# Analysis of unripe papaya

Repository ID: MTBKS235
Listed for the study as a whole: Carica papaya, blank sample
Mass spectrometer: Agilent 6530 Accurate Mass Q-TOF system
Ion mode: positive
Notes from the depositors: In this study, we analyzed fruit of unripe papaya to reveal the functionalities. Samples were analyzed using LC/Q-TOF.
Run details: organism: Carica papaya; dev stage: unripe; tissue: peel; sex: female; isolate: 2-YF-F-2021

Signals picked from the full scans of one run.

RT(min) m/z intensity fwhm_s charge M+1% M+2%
6.62 121.138 1.5e3 2 - - -
6.62 149.043 1.4e3 2 - - -
6.63 176.027 1.3e3 6 - - -
6.63 131.930 1.7e3 35 - - -
6.67 114.982 1.8e3 34 - - -
6.68 959.963 1.8e3 20 - - -
6.68 100.936 1.4e3 5 - - -
6.69 159.970 1.7e3 5 - - -
6.69 139.965 1.5e3 6 - - -
6.69 176.026 1.3e3 9 - - -
6.69 156.971 1.2e3 11 - - -
6.70 176.930 2.6e3 25 - - -
6.70 186.958 1.5e3 3 - - -
6.71 140.955 2.2e3 4 - - -
6.71 172.974 1.8e3 8 - - -
6.72 98.981 1.4e3 2 - - -
6.72 113.966 1.8e3 3 - - -
6.73 204.984 1.3e3 12 - - -
6.75 130.928 1.3e3 2 - - -
6.76 186.965 1.4e3 2 - - -
6.76 77.501 1.2e3 7 - - -
6.76 112.956 1.9e3 3 - - -
6.77 133.068 1.7e3 9 - - -
6.77 272.184 1.3e3 3 - - -
6.77 143.035 1.3e3 6 - - -
6.77 140.957 2.1e3 4 - - -
6.78 114.984 1.7e3 2 - - -
6.80 186.964 1.4e3 2 - - -
6.82 159.969 1.3e3 11 - - -
6.84 98.979 1.6e3 7 - - -
6.84 272.185 1.8e3 8 - - -
6.84 272.187 2.0e3 5 - - -
6.85 176.029 1.7e3 2 - - -
6.85 98.975 1.3e3 7 - - -
6.87 100.936 1.3e3 11 - - -
6.90 142.960 1.4e3 3 - - -
6.91 172.975 1.4e3 7 - - -
6.93 191.954 1.8e3 20 - - -
6.94 122.053 2.7e3 20 - - -
6.97 140.956 2.3e3 26 - - -
6.97 186.961 1.7e3 4 - - -
6.97 159.967 1.3e3 5 - - -
6.97 172.971 1.2e3 3 - - -
6.98 156.971 1.4e3 9 - - -
6.99 112.955 1.8e3 2 - - -
6.99 139.966 1.6e3 14 - - -
7.01 100.933 1.3e3 3 - - -
7.01 172.973 1.3e3 2 - - -
7.01 149.044 2.9e3 4 - - -
7.01 98.979 1.4e3 3 - - -
7.02 143.960 1.2e3 46 - - -
7.03 142.962 2.2e3 23 - - -
7.03 98.974 1.3e3 3 - - -
7.03 959.964 1.9e3 20 - - -
7.04 121.139 1.6e3 2 - - -
7.04 109.945 1.3e3 9 - - -
7.05 176.930 2.7e3 38 - - -
7.06 98.981 1.7e3 3 - - -
7.06 186.964 1.5e3 6 - - -
7.07 200.001 1.7e3 3 - - -
7.09 99.927 1.3e3 14 - - -
7.09 159.968 1.5e3 9 - - -
7.10 172.973 1.3e3 4 - - -
7.10 100.933 1.4e3 7 - - -
7.11 204.984 1.3e3 8 - - -
7.14 116.980 1.6e3 7 - - -
7.14 175.016 1.3e3 13 - - -
7.14 140.954 2.2e3 4 - - -
7.15 200.000 2.1e3 11 - - -
7.15 176.027 1.5e3 23 - - -
7.15 172.971 1.5e3 7 - - -
7.16 112.958 1.9e3 42 - - -
7.16 131.930 1.4e3 9 - - -
7.17 100.936 1.4e3 4 - - -
7.17 199.999 2.1e3 24 - - -
7.21 98.978 1.4e3 3 - - -
7.21 116.980 1.3e3 6 - - -
7.22 182.980 2.5e3 5 - - -
7.24 59.050 1.3e3 1 - - -
7.25 139.966 1.9e3 27 - - -
7.25 186.963 1.3e3 6 - - -
7.26 98.979 1.4e3 3 - - -
7.27 142.961 1.9e3 4 - - -
7.27 191.954 1.5e3 2 - - -
7.27 100.932 1.3e3 2 - - -
7.28 122.053 2.5e3 20 - - -
7.30 249.995 2.5e3 60 - - -
7.30 112.959 1.4e3 1 - - -
7.31 186.963 1.3e3 1 - - -
7.31 99.927 1.3e3 7 - - -
7.33 186.959 1.3e3 2 - - -
7.33 172.975 1.2e3 4 - - -
7.36 116.053 1.4e3 6 - - -
7.37 149.044 2.8e3 18 - - -
7.37 140.955 2.2e3 12 - - -
7.37 142.963 1.9e3 7 - - -
7.37 139.968 1.6e3 3 - - -
7.37 186.964 1.5e3 3 - - -
7.37 143.960 1.4e3 33 - - -
7.38 191.953 1.7e3 7 - - -
7.38 131.930 1.8e3 8 - - -
7.38 156.970 1.2e3 5 - - -
7.39 98.980 1.2e3 3 - - -
7.39 99.968 1.2e3 26 - - -
7.40 193.049 1.2e3 2 - - -
7.41 189.968 1.3e3 2 - - -
7.42 172.971 1.3e3 5 - - -
7.45 121.138 1.6e3 14 - - -
7.45 156.969 1.2e3 14 - - -
7.45 100.934 1.4e3 10 - - -
7.46 140.955 2.2e3 11 - - -
7.46 191.958 1.2e3 5 - - -
7.46 142.965 1.8e3 2 - - -
7.46 186.959 1.6e3 5 - - -
7.46 204.984 1.3e3 7 - - -
7.48 159.971 1.3e3 2 - - -
7.50 186.963 1.3e3 3 - - -
7.50 139.963 1.3e3 1 - - -
7.53 112.957 1.9e3 22 - - -
7.53 59.050 1.3e3 6 - - -
7.53 249.995 2.5e3 41 - - -
7.53 98.979 1.2e3 3 - - -
7.53 186.958 1.7e3 4 - - -
7.55 176.026 1.4e3 12 - - -
7.55 139.966 1.5e3 6 - - -
7.56 199.999 2.1e3 61 - - -
7.59 116.978 1.3e3 7 - - -
7.60 186.961 1.5e3 2 - - -
7.61 959.964 1.7e3 20 - - -
7.62 191.954 1.6e3 12 - - -
7.62 159.969 1.2e3 4 - - -
7.62 129.969 1.3e3 12 - - -
7.64 140.955 1.7e3 2 - - -
7.65 156.974 1.4e3 2 - - -
7.65 172.970 1.4e3 2 - - -
7.66 139.965 1.3e3 3 - - -
7.67 100.933 1.3e3 6 - - -
7.68 176.028 1.4e3 3 - - -
7.69 186.959 1.5e3 4 - - -
7.69 98.976 1.3e3 3 - - -
7.70 694.138 1.2e3 6 - - -
7.70 172.973 1.2e3 1 - - -
7.72 139.967 1.8e3 4 - - -
7.72 149.044 2.7e3 12 - - -
7.72 134.060 2.8e3 11 - - -
7.72 133.067 1.8e3 26 - - -
7.73 159.969 1.3e3 7 - - -
7.74 139.967 1.5e3 3 - - -
7.74 143.959 1.4e3 7 - - -
7.75 172.971 1.3e3 4 - - -
7.75 112.957 1.9e3 23 - - -
7.76 139.965 1.9e3 6 - - -
7.78 176.930 2.8e3 68 - - -
7.79 186.964 1.3e3 3 - - -
7.82 142.962 1.9e3 29 - - -
7.82 159.971 1.4e3 3 - - -
7.83 131.930 1.8e3 12 - - -
7.83 172.974 1.5e3 3 - - -
7.83 89.939 1.2e3 9 - - -
7.83 191.954 1.6e3 15 - - -
7.83 176.025 1.3e3 3 - - -
7.84 129.969 1.3e3 33 - - -
7.85 117.935 2.1e3 88 - - -
7.87 186.961 1.7e3 3 - - -
7.88 172.972 1.5e3 11 - - -
7.88 176.025 1.3e3 4 - - -
7.89 140.956 2.3e3 25 - - -
7.89 98.979 1.7e3 3 - - -
7.91 142.965 1.5e3 3 - - -
7.93 142.963 1.7e3 2 - - -
7.95 131.929 1.6e3 9 - - -
7.96 121.139 1.6e3 16 - - -
7.96 98.979 1.5e3 3 - - -
7.96 139.966 1.4e3 2 - - -
7.97 100.937 1.3e3 6 - - -
7.99 116.979 1.2e3 17 - - -
8.00 186.962 1.5e3 2 - - -
8.00 98.976 1.3e3 2 - - -
8.00 77.501 1.3e3 3 - - -
8.01 131.931 1.3e3 1 - - -
8.02 142.962 1.9e3 12 - - -
8.02 182.982 2.9e3 28 - - -
8.03 98.980 1.4e3 3 - - -
8.05 139.965 1.6e3 3 - - -
8.06 112.957 1.8e3 9 - - -
8.07 159.970 1.3e3 18 - - -
8.07 186.963 1.4e3 3 - - -
8.08 149.044 2.3e3 26 - - -
8.09 143.960 1.5e3 20 - - -
8.09 98.979 1.4e3 3 - - -
8.09 172.971 1.4e3 2 - - -
8.10 100.934 1.6e3 2 - - -
8.10 59.050 1.3e3 14 - - -
8.11 131.930 1.5e3 5 - - -
8.12 140.955 1.8e3 2 - - -
8.12 176.025 1.3e3 5 - - -
8.13 59.050 1.4e3 10 - - -
8.14 89.940 1.3e3 43 - - -
8.17 191.954 1.4e3 14 - - -
8.17 116.980 1.3e3 6 - - -
8.19 116.053 1.2e3 11 - - -
8.19 98.978 1.5e3 4 - - -
8.22 175.016 1.5e3 38 - - -
8.24 186.964 1.3e3 1 - - -
8.24 143.959 1.5e3 11 - - -
8.25 142.961 1.8e3 5 - - -
8.26 186.960 1.7e3 4 - - -
8.29 100.937 1.3e3 4 - - -
8.30 102.013 1.2e3 23 - - -
8.31 140.955 2.4e3 25 - - -
8.31 142.964 1.7e3 4 - - -
8.31 172.971 1.4e3 2 - - -
8.31 113.964 1.9e3 21 - - -
8.33 159.969 1.5e3 23 - - -
8.35 99.927 1.3e3 30 - - -
8.36 156.969 1.6e3 7 - - -
8.37 142.964 1.3e3 2 - - -
8.37 116.979 1.4e3 7 - - -
8.38 139.967 1.3e3 4 - - -
8.38 186.959 1.6e3 3 - - -
8.39 176.027 1.5e3 15 - - -
8.42 131.930 1.7e3 39 - - -
8.42 98.976 1.4e3 4 - - -
8.43 149.045 2.9e3 5 - - -
8.43 116.054 1.4e3 2 - - -
8.43 139.966 1.8e3 27 - - -
8.44 182.982 2.9e3 20 - - -
8.45 186.960 1.6e3 5 - - -
8.45 112.962 1.4e3 2 - - -
8.45 191.955 1.7e3 3 - - -
8.46 142.962 1.7e3 5 - - -
8.46 249.995 2.3e3 33 - - -
8.47 113.965 1.7e3 1 - - -
8.50 116.977 1.3e3 2 - - -
8.51 111.985 1.5e3 3 - - -
8.52 100.935 1.3e3 7 - - -
8.52 172.972 1.2e3 3 - - -
8.53 112.958 1.9e3 20 - - -
8.55 175.016 1.2e3 15 - - -
8.55 694.140 1.2e3 17 - - -
8.56 133.067 1.5e3 12 - - -
8.56 186.962 1.4e3 5 - - -
8.57 109.944 1.2e3 13 - - -
8.59 176.029 1.3e3 2 - - -
8.59 129.970 1.3e3 19 - - -
8.59 191.952 1.4e3 2 - - -
8.60 156.970 1.3e3 21 - - -
8.60 111.984 1.4e3 4 - - -
8.64 191.953 1.4e3 3 - - -
8.64 159.970 1.4e3 11 - - -
8.64 186.962 1.9e3 3 - - -
8.64 126.965 1.3e3 8 - - -
8.65 172.972 1.5e3 13 - - -
8.68 249.996 2.1e3 5 - - -
8.69 143.960 1.3e3 13 - - -
8.70 142.962 1.8e3 16 - - -
8.72 99.968 1.3e3 27 - - -
8.73 186.964 1.4e3 2 - - -
8.73 122.053 2.8e3 20 - - -
8.75 154.965 1.2e3 2 - - -
8.75 249.995 2.1e3 12 - - -
8.76 176.027 1.2e3 10 - - -
8.76 959.965 2.0e3 20 - - -
8.77 159.968 1.2e3 7 - - -
8.77 98.980 1.5e3 4 - - -
8.77 102.012 1.2e3 5 - - -
8.80 175.016 1.2e3 5 - - -
8.80 99.927 1.4e3 15 - - -
8.81 154.969 1.3e3 3 - - -
8.81 100.933 1.3e3 3 - - -
8.82 142.962 2.1e3 39 - - -
8.84 156.971 1.4e3 9 - - -
8.85 172.974 1.4e3 5 - - -
8.85 98.973 1.2e3 5 - - -
8.87 186.961 1.6e3 6 - - -
8.89 114.982 1.9e3 8 - - -
8.91 249.995 2.1e3 23 - - -
8.92 122.053 2.9e3 20 - - -
8.92 121.138 1.9e3 20 - - -
8.92 143.960 1.4e3 11 - - -
8.95 116.979 1.2e3 14 - - -
8.97 130.927 1.3e3 5 - - -
8.97 172.972 1.2e3 2 - - -
8.97 176.029 1.3e3 4 - - -
8.99 159.968 1.3e3 9 - - -
8.99 186.961 1.8e3 1 - - -
9.00 139.966 1.8e3 10 - - -
9.00 126.966 1.2e3 10 - - -
9.02 186.960 1.5e3 4 - - -
9.03 89.940 1.2e3 20 - - -
9.05 131.930 1.4e3 12 - - -
9.07 176.029 1.3e3 7 - - -
9.08 139.965 1.8e3 7 - - -
9.08 175.016 1.4e3 16 - - -
9.09 143.962 1.3e3 3 - - -
9.09 189.971 1.3e3 3 - - -
9.09 116.978 1.2e3 7 - - -
9.09 959.964 2.2e3 20 - - -
9.10 176.025 1.4e3 6 - - -
9.10 143.958 1.3e3 4 - - -
9.11 116.052 1.3e3 7 - - -
9.14 143.960 1.7e3 4 - - -
9.15 959.964 1.9e3 20 - - -
9.16 176.930 3.0e3 69 - - -
9.16 159.970 1.4e3 6 - - -
9.17 200.000 2.3e3 38 - - -
9.17 139.968 1.7e3 2 - - -
9.18 156.969 1.2e3 4 - - -
9.19 70.958 1.3e3 41 - - -
9.20 98.979 1.3e3 6 - - -
9.20 159.970 1.2e3 2 - - -
9.21 186.962 1.3e3 5 - - -
9.22 100.937 1.3e3 2 - - -
9.24 116.053 1.5e3 8 - - -
9.25 112.957 1.7e3 45 - - -
9.25 191.955 1.7e3 14 - - -
9.25 154.967 1.2e3 3 - - -
9.26 98.010 1.3e3 2 - - -
9.28 98.979 1.6e3 10 - - -
9.29 99.927 1.3e3 32 - - -
9.30 139.967 1.8e3 8 - - -
9.32 176.026 1.3e3 10 - - -
9.33 172.969 1.2e3 2 - - -
9.34 140.955 2.9e3 40 - - -
9.36 122.053 2.9e3 20 - - -
9.36 139.963 1.5e3 2 - - -
9.36 159.969 1.3e3 10 - - -
9.37 100.935 1.6e3 9 - - -
9.39 186.962 1.4e3 2 - - -
9.40 172.972 1.4e3 12 - - -
9.40 131.930 1.6e3 40 - - -
9.41 116.979 1.3e3 10 - - -
9.41 159.969 1.4e3 6 - - -
9.43 100.933 1.4e3 4 - - -
9.43 139.968 1.5e3 4 - - -
9.44 191.954 1.5e3 17 - - -
9.45 176.030 1.4e3 2 - - -
9.49 156.971 1.2e3 13 - - -
9.50 116.980 1.4e3 2 - - -
9.50 143.960 1.4e3 17 - - -
9.50 116.052 1.3e3 7 - - -
9.50 142.962 1.9e3 9 - - -
9.51 113.964 2.2e3 70 - - -
9.52 98.976 1.4e3 8 - - -
9.52 186.962 1.3e3 7 - - -
9.53 154.967 1.4e3 9 - - -
9.53 204.984 1.4e3 13 - - -
9.55 112.960 1.7e3 5 - - -
9.55 111.984 1.5e3 58 - - -
9.57 156.971 1.5e3 9 - - -
9.59 143.959 1.3e3 14 - - -
9.60 154.966 1.3e3 7 - - -
9.62 176.027 1.4e3 15 - - -
9.63 98.979 1.6e3 3 - - -
9.65 140.956 2.4e3 10 - - -
9.65 111.984 1.4e3 18 - - -
9.67 140.958 1.9e3 1 - - -
9.67 98.974 1.4e3 6 - - -
9.68 113.963 2.0e3 8 - - -
9.71 139.965 1.8e3 20 - - -
9.72 189.967 1.3e3 2 - - -
9.73 156.971 1.2e3 5 - - -
9.73 99.968 1.4e3 86 - - -
9.75 140.957 2.4e3 6 - - -
9.75 122.053 2.9e3 20 - - -
9.77 139.969 1.4e3 1 - - -
9.80 114.982 1.9e3 51 - - -
9.80 121.139 1.8e3 20 - - -
9.80 176.029 1.4e3 4 - - -
9.82 142.962 2.2e3 19 - - -
9.83 156.970 1.2e3 4 - - -
9.85 116.053 1.6e3 6 - - -
9.86 133.068 2.3e3 10 - - -
9.86 142.964 2.1e3 4 - - -
9.87 159.971 1.3e3 3 - - -
9.88 159.968 1.4e3 2 - - -
9.90 131.930 1.4e3 7 - - -
9.90 98.976 1.3e3 2 - - -
9.90 189.967 1.2e3 3 - - -
9.92 143.960 1.7e3 14 - - -
9.92 186.962 1.4e3 3 - - -
9.92 100.935 1.4e3 9 - - -
9.93 99.927 1.3e3 12 - - -
9.95 130.925 1.3e3 5 - - -
9.96 129.969 1.2e3 5 - - -
9.97 142.962 2.1e3 7 - - -
9.99 186.967 1.4e3 3 - - -
10.01 112.959 1.6e3 4 - - -
10.02 204.983 1.2e3 9 - - -
10.03 959.965 1.9e3 20 - - -
10.03 172.974 1.6e3 15 - - -
10.03 98.975 1.3e3 4 - - -
10.05 112.957 1.6e3 4 - - -
10.05 186.966 1.3e3 2 - - -
10.06 157.966 2.8e3 113 - - -
10.06 176.027 1.4e3 18 - - -
10.06 142.963 1.9e3 17 - - -
10.07 130.926 1.2e3 2 - - -
10.09 191.952 1.5e3 3 - - -
10.09 159.971 1.6e3 10 - - -
